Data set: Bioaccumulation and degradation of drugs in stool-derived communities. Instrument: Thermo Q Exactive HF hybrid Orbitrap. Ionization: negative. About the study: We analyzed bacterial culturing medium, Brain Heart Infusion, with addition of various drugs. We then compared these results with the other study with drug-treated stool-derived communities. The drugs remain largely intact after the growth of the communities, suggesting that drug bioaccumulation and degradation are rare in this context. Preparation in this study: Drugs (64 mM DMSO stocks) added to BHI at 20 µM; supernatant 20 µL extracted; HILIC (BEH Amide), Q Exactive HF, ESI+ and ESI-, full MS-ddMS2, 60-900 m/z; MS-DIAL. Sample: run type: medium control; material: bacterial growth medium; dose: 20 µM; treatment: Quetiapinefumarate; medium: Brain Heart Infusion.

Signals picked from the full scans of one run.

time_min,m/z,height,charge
0.84,226.018,2.7e5,-
0.84,381.117,1.9e5,-
0.84,304.048,1.8e5,-
0.84,117.928,1.5e5,-
0.84,234.061,1.5e5,-
0.84,188.933,1.4e5,-
0.84,160.935,1.4e5,-
0.84,319.003,1.3e5,-
0.85,276.113,3.8e5,-
0.85,215.067,3.6e5,-
0.85,304.079,2.9e5,-
0.85,334.056,2.9e5,-
0.85,135.010,2.4e5,-
0.85,467.081,2.0e5,-
0.85,119.036,1.9e5,-
0.85,286.178,1.7e5,-
0.86,325.120,1.2e6,1
0.86,332.059,6.3e5,-
0.86,129.019,4.8e5,-
0.86,262.097,3.7e5,-
0.86,432.145,2.4e5,-
0.86,279.057,2.3e5,-
0.86,297.109,1.4e5,-
0.86,253.083,5.3e5,-
0.86,296.082,3.7e5,-
0.86,75.008,2.5e5,-
0.86,298.177,2.5e5,-
0.86,237.088,2.2e5,-
0.86,567.247,2.1e5,-
0.86,173.926,1.9e5,-
0.87,134.046,9.4e5,-
0.87,114.019,7.6e5,-
0.87,538.209,7.3e5,1
0.87,432.181,2.2e5,-
0.87,199.072,2.2e5,-
0.87,79.956,1.7e5,-
0.87,386.194,1.4e5,-
0.88,115.039,1.5e6,-
0.88,241.083,1.4e6,1
0.88,143.045,2.6e5,-
0.88,601.159,2.6e5,-
0.88,99.044,1.9e5,-
0.88,343.113,1.5e5,-
0.88,359.078,1.4e5,-
0.88,468.247,1.3e6,1
0.88,260.104,1.2e6,-
0.88,272.104,1.1e6,1
0.88,318.110,1.0e6,-
0.88,169.061,9.7e5,-
0.88,272.125,8.2e5,1
0.88,341.044,7.5e5,1
0.88,143.034,7.2e5,-
0.88,182.045,5.6e5,-
0.88,514.231,5.2e5,-
0.88,169.014,1.6e5,-
0.88,207.008,1.5e5,-
0.89,286.141,8.2e5,1
0.89,355.076,4.4e5,-
0.90,309.109,1.1e6,1
0.90,482.262,8.2e5,1
0.90,483.212,7.3e5,1
0.90,277.096,4.3e5,-
0.90,301.083,2.7e5,-
0.90,502.231,2.1e5,-
0.90,325.045,1.8e5,-
0.90,185.045,1.3e5,-
0.91,277.060,8.1e5,-
0.91,263.104,5.5e5,-
0.91,60.280,5.4e5,-
0.91,386.114,3.7e5,-
0.91,140.035,3.6e5,-
0.91,181.098,2.7e5,-
0.91,169.098,2.7e5,-
0.91,248.078,2.7e5,-
0.91,204.087,2.2e5,-
0.91,444.199,2.2e5,-
0.91,181.061,2.0e5,-
0.91,271.039,1.7e5,-
0.91,515.234,1.6e5,-
0.91,308.081,1.4e5,-
0.91,82.953,1.5e6,-
0.91,275.104,1.3e6,-
0.91,186.040,9.9e5,-
0.91,505.230,8.9e5,1
0.91,219.077,8.9e5,1
0.91,158.045,8.4e5,-
0.91,60.279,5.5e5,-
0.91,197.129,5.3e5,-
0.91,242.117,4.2e5,-
0.91,171.946,4.1e5,-
0.91,386.157,2.9e5,-
0.91,517.231,2.5e5,-
0.91,223.109,2.1e5,-
0.91,410.249,2.0e5,-
0.91,181.017,2.0e5,-
0.91,264.037,1.8e5,-
0.91,261.108,1.7e5,-
0.91,236.999,1.7e5,-
0.91,152.996,1.3e5,-
0.92,331.115,1.6e6,1
0.92,198.077,1.3e6,-
0.92,61.987,1.0e6,-
0.92,190.076,6.2e5,-
0.92,271.096,4.7e5,-
0.92,247.099,4.6e5,-
0.92,142.050,4.5e5,-
0.92,385.071,4.4e5,-
0.92,362.136,3.9e5,-
0.92,79.956,3.4e5,-
0.92,127.000,3.0e5,-
0.92,119.034,3.0e5,-
0.92,229.952,2.7e5,-
0.92,477.246,2.0e5,-
0.92,170.082,1.9e5,-
0.92,423.178,1.8e5,-
0.92,273.092,1.6e5,-
0.92,246.098,1.6e5,-
0.92,226.109,1.5e5,-
0.93,80.964,4.5e5,-
0.93,135.026,3.9e5,-
0.93,157.011,3.8e5,-
0.93,128.071,3.7e5,-
0.93,269.115,3.6e5,-
0.93,231.968,2.9e5,-
0.93,114.024,2.7e5,-
0.93,331.151,1.5e6,1
0.93,353.135,1.1e6,-
0.93,330.167,1.0e6,1
0.93,287.125,6.6e5,-
0.93,278.981,3.6e5,-
0.93,276.055,2.8e5,-
0.93,201.088,2.0e5,-
0.93,85.029,1.5e5,-
0.94,115.020,1.3e6,-
0.94,316.121,1.2e6,-
0.94,179.056,1.2e6,-
0.94,232.975,1.1e6,-
0.94,172.061,1.1e6,-
0.94,181.050,1.1e6,-
0.94,201.038,9.5e5,-
0.94,366.177,8.0e5,-
0.94,245.984,7.5e5,-
0.94,156.030,7.2e5,-
0.94,160.061,6.3e5,-
0.94,159.029,5.8e5,-
0.94,415.220,5.6e5,-
0.94,245.085,5.0e5,-
0.94,316.151,5.0e5,-
0.94,99.925,4.7e5,-
0.94,223.020,4.1e5,-
0.94,198.023,2.9e5,-
0.94,138.019,2.8e5,-
0.94,350.136,2.7e5,-
0.94,255.026,2.5e5,-
0.94,161.026,2.5e5,-
0.94,206.013,2.3e5,-
0.95,186.045,9.0e5,-
0.95,460.231,7.0e5,-
0.95,332.096,7.0e5,-
0.95,122.975,2.6e5,-
0.95,87.008,9.6e5,-
0.95,281.099,9.2e5,-
0.95,89.260,6.9e5,-
0.95,308.135,4.5e5,-
0.95,146.082,2.9e5,-
0.95,355.021,2.4e5,-
0.96,202.072,1.0e6,-
0.96,290.034,7.1e5,-
0.96,254.080,7.0e5,-
0.96,88.788,6.6e5,-
0.96,94.994,5.7e5,-
0.96,302.065,4.8e5,-
0.96,263.125,4.6e5,-
0.96,318.137,3.7e5,-
0.96,258.008,3.0e5,-
0.97,173.045,1.5e6,-
0.97,260.970,8.8e5,-
0.97,392.204,8.2e5,-
0.97,244.968,6.7e5,-
0.97,257.947,5.9e5,-
0.97,229.033,5.4e5,-
0.97,207.050,5.1e5,-
0.97,174.096,4.6e5,-
0.97,176.997,4.3e5,-
0.97,152.986,3.8e5,-
0.97,241.010,3.6e5,-
0.97,274.120,3.1e5,-
0.97,226.995,2.6e5,-
0.97,191.014,2.5e5,-
0.97,116.664,1.5e6,-
0.97,220.065,7.1e5,-
0.97,71.013,4.7e5,-
0.97,232.028,2.7e5,-
0.98,117.375,1.4e6,-
0.98,472.230,6.9e5,-
0.98,98.024,6.5e5,-
0.98,341.088,4.2e5,-
0.98,395.150,3.8e5,-
0.98,260.023,3.7e5,-
0.98,390.180,3.5e5,-
0.99,92.995,3.6e5,-
0.99,446.214,2.9e5,-
0.99,235.046,6.4e5,-
0.99,273.002,5.3e5,-
1.00,354.204,1.4e6,1
1.00,347.194,6.2e5,-
1.00,287.957,4.0e5,-
1.00,182.118,4.0e5,-
1.00,345.039,4.0e5,-
1.00,313.102,3.6e5,-
1.00,209.004,3.0e5,-
1.01,216.944,1.4e6,-
1.01,273.017,3.3e5,-
1.02,165.022,5.5e5,-
1.02,128.071,3.4e5,-
1.02,231.012,7.4e5,-
1.02,271.963,4.8e5,-
1.02,114.019,2.9e5,-
1.02,130.992,2.8e5,-
1.02,347.146,2.5e5,-
1.03,209.069,5.1e5,-
1.03,236.088,3.3e5,-
1.03,185.006,2.7e5,-
1.03,356.048,2.1e5,-
1.04,409.246,1.2e6,1
1.04,128.931,9.7e5,-
1.04,449.204,3.3e5,-
1.04,191.014,2.4e5,-
1.04,227.067,2.4e5,-
1.04,291.200,1.8e5,-
1.04,343.151,1.4e6,1
1.04,215.103,6.3e5,-
1.04,273.073,5.9e5,-
1.04,154.980,5.0e5,-
1.04,287.086,3.5e5,-
1.04,122.975,3.1e5,-
1.04,223.020,2.7e5,-
1.04,305.023,2.6e5,-
1.04,417.200,2.4e5,-
1.04,269.034,2.3e5,-
1.04,256.119,2.2e5,-
1.04,231.068,1.8e5,-
1.04,204.981,1.8e5,-
1.05,226.072,1.3e6,-
1.05,425.241,1.2e6,1
1.05,152.035,6.5e5,-
1.05,240.017,2.3e5,-
1.05,458.215,2.2e5,-
1.06,117.375,3.7e5,-
1.06,193.995,2.5e5,-
1.06,233.155,1.9e5,-
1.06,89.260,1.4e5,-
1.06,399.189,7.8e5,1
1.06,501.200,5.5e5,1
1.06,365.097,3.6e5,-
1.06,453.163,3.1e5,-
1.06,473.166,2.5e5,-
1.06,507.153,2.3e5,-
1.06,433.176,1.9e5,-
1.06,325.141,1.5e5,-
1.07,187.941,2.7e5,-
1.07,115.039,2.5e5,-
1.07,466.231,1.7e5,-
1.08,470.172,5.3e5,-
1.08,165.066,4.8e5,-
1.08,293.076,3.1e5,-
1.08,397.033,2.5e5,-
1.08,428.167,2.2e5,-
1.08,214.072,2.1e5,-
1.08,320.099,1.7e5,-
1.08,505.104,1.5e5,-
1.08,125.035,1.4e5,-
1.08,181.098,6.7e5,-
1.08,153.066,2.5e5,-
1.08,315.028,1.6e5,-
1.08,261.080,1.4e5,-
1.08,243.044,1.4e5,-
1.09,325.013,3.5e5,-
1.09,261.065,2.6e5,-
1.09,566.284,2.2e5,-
1.09,257.006,1.6e5,-
1.09,137.035,1.5e5,-
1.09,504.159,1.5e5,-
1.10,244.076,1.5e6,1
1.10,212.104,7.6e5,1
1.10,519.159,7.3e5,-
1.10,226.085,6.0e5,-
1.10,315.120,3.8e5,-
1.10,181.071,1.7e5,-
1.10,290.082,1.7e5,-
1.10,239.025,1.6e5,-
1.10,111.008,1.6e5,-
1.10,255.135,1.4e5,-
1.10,372.214,1.3e5,-
1.10,148.062,9.1e5,-
1.10,475.181,2.0e5,-
1.10,167.082,1.9e5,-
1.10,295.052,1.7e5,-
1.10,161.081,1.6e5,-
1.10,337.102,1.5e5,-
1.10,471.175,1.4e5,-
1.11,487.187,1.3e6,1
1.11,202.108,8.6e5,-
1.11,401.204,1.7e5,-
1.11,232.932,1.7e5,-
1.11,438.200,1.5e5,-
1.12,61.987,6.4e5,-
1.13,455.216,1.4e6,1
1.13,196.072,2.6e5,-
1.13,263.081,2.4e5,-
1.13,472.188,2.3e5,-
1.13,317.135,2.2e5,-
1.13,509.169,1.4e5,-
1.13,147.029,1.4e6,-
1.13,101.024,6.8e5,-
1.13,327.029,2.6e5,-
1.13,477.197,2.0e5,-
1.13,500.216,1.8e5,-
1.13,430.183,1.4e5,-
1.14,186.077,2.9e5,-
1.14,225.028,2.7e5,-
1.14,238.049,2.4e5,-
1.14,440.168,1.5e5,-
1.15,174.077,1.3e6,1
1.15,168.066,1.2e6,1
1.15,316.065,2.7e5,-
1.15,228.100,2.5e5,-
1.15,502.231,2.5e5,-
1.15,378.162,1.6e5,-
1.15,126.055,1.5e5,-
1.15,319.039,1.4e5,-
1.15,203.997,5.6e5,-
1.15,179.038,3.1e5,-
1.15,403.184,2.6e5,-
1.15,273.146,2.2e5,-
1.15,568.299,1.9e5,-
1.15,377.168,1.4e5,-
1.16,175.061,6.3e5,1
1.16,230.067,5.7e5,-
1.16,248.078,2.8e5,-
1.16,169.061,1.7e5,-
1.16,296.125,1.6e5,-
1.17,182.093,4.6e5,-
1.17,201.051,1.9e5,-
1.17,279.018,1.7e5,-
1.17,211.072,1.5e6,-
1.17,269.115,2.3e5,-
1.17,157.011,2.0e5,-
1.18,376.165,4.9e5,-
1.18,78.918,2.9e5,-
1.18,210.088,1.6e5,-
1.19,89.009,4.3e5,-
1.19,258.092,3.7e5,-
1.19,164.035,1.9e5,-
1.19,285.055,1.4e5,-
1.20,80.916,8.1e5,-
1.20,310.097,2.7e5,-
1.20,229.083,1.3e5,-
1.20,171.946,4.2e5,-
1.20,160.051,1.8e5,-
1.21,364.152,1.8e5,-
1.21,326.111,1.7e5,-
1.21,199.072,1.5e5,-
1.22,204.041,1.2e6,1
1.22,213.124,7.1e5,-
1.22,335.092,2.1e5,-
1.22,206.013,2.0e5,-
1.22,89.039,4.4e5,-
1.22,356.044,2.3e5,-
1.22,239.077,1.8e5,-
1.22,389.147,1.4e5,-
1.22,317.948,1.4e5,-
1.23,226.120,5.5e5,1
1.23,319.945,1.5e5,-
1.24,299.115,1.2e6,1
1.24,345.121,5.0e5,-
1.24,195.051,3.2e5,-
1.24,235.926,2.6e5,-
1.24,131.034,2.3e5,-
1.24,140.985,2.2e5,-
1.24,89.026,1.4e5,-
1.25,149.045,4.9e5,-
1.25,454.181,2.0e5,-
1.25,230.970,1.4e5,-
1.25,320.125,6.2e5,1
1.25,381.039,6.1e5,-
1.25,257.114,5.8e5,1
1.25,311.044,2.6e5,-
1.25,354.046,2.4e5,-
1.25,527.227,2.4e5,1
1.25,228.971,1.4e5,-
1.26,229.119,7.0e5,1
1.26,61.987,6.0e5,-
1.26,113.024,3.1e5,-
1.26,130.025,2.6e5,-
1.26,321.070,2.1e5,-
1.26,259.055,1.9e5,-
1.26,112.964,1.9e5,-
1.26,367.004,1.3e5,-
1.26,280.104,1.3e5,-
